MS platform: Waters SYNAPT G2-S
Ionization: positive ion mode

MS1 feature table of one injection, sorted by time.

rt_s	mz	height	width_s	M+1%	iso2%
310	199.022	2.8e3	25	-	-
310	179.918	6.3e2	56	-	-
310	177.164	4.6e2	36	-	-
310	239.165	3.7e2	56	-	-
310	102.014	2.1e2	28	-	-
315	113.964	2.9e3	259	-	-
315	268.910	1.7e3	113	-	-
315	125.987	1.5e3	289	-	-
315	413.217	1.3e3	12	-	-
315	151.923	1.1e3	186	-	-
315	159.957	9.1e2	69	-	-
315	142.967	8.8e2	190	-	-
315	209.928	5.5e2	68	-	-
315	332.094	2.1e2	31	-	-
318	190.933	2.3e3	76	-	-
318	124.956	4.7e2	51	-	-
318	193.916	4.6e2	56	-	-
318	411.236	3.8e2	28	-	-
318	247.891	3.6e2	51	-	-
318	139.008	2.4e2	48	-	-
322	429.172	2.8e3	20	-	-
322	125.096	2.0e3	20	-	-
322	191.143	1.6e3	23	-	-
322	274.144	1.4e3	23	-	-
322	383.132	9.9e2	40	-	-
322	191.941	7.0e2	80	-	-
322	309.131	5.8e2	20	-	-
322	184.885	5.2e2	53	-	-
322	286.920	5.2e2	48	-	-
322	567.298	4.7e2	28	-	-
322	357.841	3.2e2	36	-	-
322	325.055	2.5e2	20	-	-
326	235.170	2.7e3	16	-	-
326	149.024	2.5e3	16	-	-
326	217.159	2.2e3	20	-	-
326	433.182	2.0e3	21	-	-
326	218.928	1.3e3	84	-	-
326	236.939	1.3e3	80	-	-
326	208.944	9.8e2	98	-	-
326	223.908	8.7e2	81	-	-
326	344.151	7.9e2	25	-	-
326	287.101	5.7e2	20	-	-
326	214.918	5.0e2	60	-	-
326	237.936	4.0e2	56	-	-
326	300.125	3.5e2	20	-	-
326	116.951	2.8e2	51	-	-
330	239.059	1.3e3	35	-	-
330	130.967	8.1e2	61	-	-
330	210.034	6.3e2	28	-	-
334	199.021	2.9e3	20	-	-
334	203.107	2.3e3	16	-	-
334	133.065	1.9e3	28	-	-
334	141.959	1.3e3	248	-	-
334	453.204	5.3e2	36	-	-
334	331.209	4.9e2	28	-	-
338	267.121	3.1e3	17	-	-
338	461.142	2.1e3	13	-	-
338	117.935	1.0e3	194	-	-
343	203.065	3.1e3	12	-	-
343	407.131	3.0e3	23	-	-
343	163.075	2.5e3	15	-	-
343	287.090	1.8e3	12	-	-
343	229.086	9.7e2	12	-	-
343	410.148	8.7e2	23	-	-
346	409.183	2.4e3	40	-	-
346	345.188	2.4e3	25	-	-
346	167.070	1.3e3	17	-	-
350	417.154	2.4e3	32	-	-
350	125.097	2.2e3	20	-	-
350	474.171	1.6e3	29	-	-
355	221.116	1.6e3	17	-	-
355	441.204	1.0e3	17	-	-
355	149.060	1.0e3	81	-	-
355	309.168	1.0e3	15	-	-
358	290.141	2.5e3	12	-	-
358	440.166	1.9e3	33	-	-
358	473.199	1.8e3	17	-	-
358	159.080	1.5e3	41	-	-
358	236.169	1.4e3	32	-	-
358	301.075	1.1e3	62	-	-
358	309.132	1.0e3	41	-	-
363	467.189	3.1e3	34	-	-
363	187.112	2.6e3	58	-	-
363	313.161	2.1e3	42	-	-
363	245.117	2.1e3	17	-	-
363	305.100	1.9e3	58	-	-
363	205.123	1.7e3	29	-	-
363	481.200	1.5e3	33	-	-
363	433.148	1.2e3	37	-	-
363	255.156	8.7e2	29	-	-
366	427.156	2.8e3	20	-	-
366	433.144	1.9e3	17	-	-
366	217.122	1.8e3	91	-	-
366	433.182	1.2e3	29	-	-
366	316.156	8.9e2	40	-	-
366	217.105	6.9e2	195	-	-
371	143.086	3.0e3	41	-	-
371	217.159	2.7e3	54	-	-
371	107.086	2.7e3	63	-	-
371	377.195	2.7e3	16	-	-
